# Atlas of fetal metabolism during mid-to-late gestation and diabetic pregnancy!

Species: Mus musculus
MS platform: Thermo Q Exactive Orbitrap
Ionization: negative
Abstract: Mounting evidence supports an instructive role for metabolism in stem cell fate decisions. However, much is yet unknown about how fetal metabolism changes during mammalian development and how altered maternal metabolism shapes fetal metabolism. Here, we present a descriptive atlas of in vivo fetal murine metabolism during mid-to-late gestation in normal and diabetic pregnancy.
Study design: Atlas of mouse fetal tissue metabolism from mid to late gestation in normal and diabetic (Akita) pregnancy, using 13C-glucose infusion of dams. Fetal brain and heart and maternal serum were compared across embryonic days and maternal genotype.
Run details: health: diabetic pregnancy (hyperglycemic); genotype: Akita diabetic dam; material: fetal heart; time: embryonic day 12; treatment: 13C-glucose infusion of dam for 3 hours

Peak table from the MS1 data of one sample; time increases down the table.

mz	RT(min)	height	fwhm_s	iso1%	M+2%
254.0746	4.84	1.7e4	29	-	-
239.0855	4.84	1.6e4	23	-	-
229.0063	4.84	1.4e4	13	-	-
257.0878	4.84	1.4e4	19	-	-
211.1074	4.84	9.7e3	19	-	-
231.0219	4.89	1.1e5	19	19	45
267.0722	4.89	1.1e5	29	16	-
144.9737	4.89	5.6e4	197	-	-
283.1318	4.89	3.6e4	22	-	-
296.0720	4.89	3.0e4	19	-	-
305.0110	4.89	1.7e4	23	-	-
241.1066	4.89	1.4e4	25	-	-
476.1681	4.89	1.3e4	29	-	-
177.0906	4.89	1.2e4	86	-	-
138.9397	4.89	1.1e4	19	-	-
139.0131	4.94	1.9e5	29	-	-
199.0704	4.94	1.6e5	29	15	-
126.9033	4.94	1.4e5	19	-	-
95.0234	4.94	6.6e4	29	-	-
74.0231	4.94	6.1e4	29	-	-
182.9925	4.94	5.6e4	35	-	-
168.0261	4.94	4.1e4	19	-	-
357.1321	4.94	3.4e4	16	-	-
192.0317	4.94	3.2e4	26	-	-
288.0582	4.94	2.9e4	16	-	-
104.0336	4.94	2.4e4	19	-	-
182.0110	4.94	2.4e4	22	-	-
171.0281	4.94	2.2e4	54	-	-
266.0883	4.94	2.2e4	23	-	-
100.0387	4.94	2.0e4	105	-	-
268.0578	4.94	1.9e4	13	-	-
219.0968	4.94	1.9e4	13	-	-
117.0733	4.94	1.9e4	25	-	-
321.0570	4.94	1.6e4	16	-	-
240.0450	4.94	1.6e4	13	-	-
203.1104	4.94	1.5e4	26	-	-
141.0539	4.94	1.2e4	42	-	-
225.0630	5.00	1.5e5	19	10	-
203.0657	5.00	1.1e5	26	12	-
414.1682	5.00	7.9e4	19	18	-
130.0492	5.00	6.2e4	42	-	-
320.1597	5.00	6.0e4	19	-	-
337.0426	5.00	5.8e4	26	-	-
155.0331	5.00	4.8e4	26	-	-
182.0553	5.00	3.0e4	16	-	-
404.1653	5.00	3.0e4	48	-	-
265.0558	5.00	2.9e4	16	-	-
176.0005	5.00	2.9e4	19	-	-
634.1753	5.00	2.7e4	122	-	-
392.1246	5.00	1.7e4	13	-	-
116.0487	5.00	1.5e4	16	-	-
171.0396	5.00	1.5e4	16	-	-
266.0095	5.00	1.1e4	29	-	-
204.0508	5.00	1.1e4	29	-	-
284.0138	5.05	8.8e4	16	-	-
316.1149	5.05	3.7e4	20	-	-
155.0444	5.05	3.1e4	20	-	-
368.0708	5.05	2.7e4	13	-	-
229.1066	5.05	2.0e4	90	-	-
570.1641	5.05	1.9e4	119	-	-
180.0320	5.05	1.8e4	13	-	-
206.0758	5.05	1.5e4	13	-	-
88.0024	5.05	1.5e4	64	-	-
237.0535	5.05	1.5e4	29	-	-
231.0858	5.05	1.4e4	32	-	-
134.0805	5.05	1.1e4	19	-	-
122.9740	5.11	1.7e5	73	-	-
373.0009	5.11	1.3e5	45	-	-
346.0889	5.11	9.6e4	13	-	-
344.0733	5.11	7.9e4	13	-	-
425.1075	5.11	7.8e4	20	16	-
137.0339	5.11	7.7e4	32	-	-
389.0834	5.11	7.5e4	16	-	-
403.1102	5.11	7.5e4	16	-	-
102.0180	5.11	6.6e4	38	-	-
399.1152	5.11	5.6e4	19	-	-
337.0788	5.11	5.3e4	13	-	-
184.9513	5.11	4.6e4	112	-	-
158.0442	5.11	4.6e4	26	-	-
437.1670	5.11	4.4e4	16	-	-
380.9869	5.11	2.6e4	38	-	-
302.0135	5.11	2.5e4	35	-	-
537.0859	5.11	2.4e4	16	-	-
613.1508	5.11	2.1e4	119	-	-
193.0340	5.11	1.8e4	26	-	-
94.9910	5.11	1.7e4	29	-	-
604.2086	5.11	1.6e4	19	-	-
186.9638	5.11	1.6e4	138	-	-
225.0325	5.16	8.9e4	32	-	-
434.1577	5.16	8.5e4	29	28	-
103.9185	5.16	7.3e4	19	-	-
325.0345	5.16	6.7e4	16	-	-
199.0512	5.16	4.5e4	32	-	-
78.9569	5.16	4.2e4	25	-	-
222.0212	5.16	3.7e4	32	-	-
399.1668	5.16	3.5e4	19	-	-
204.0287	5.16	2.7e4	35	-	-
161.0074	5.16	2.5e4	22	-	-
429.0480	5.16	2.4e4	25	-	-
217.1068	5.16	1.9e4	58	-	-
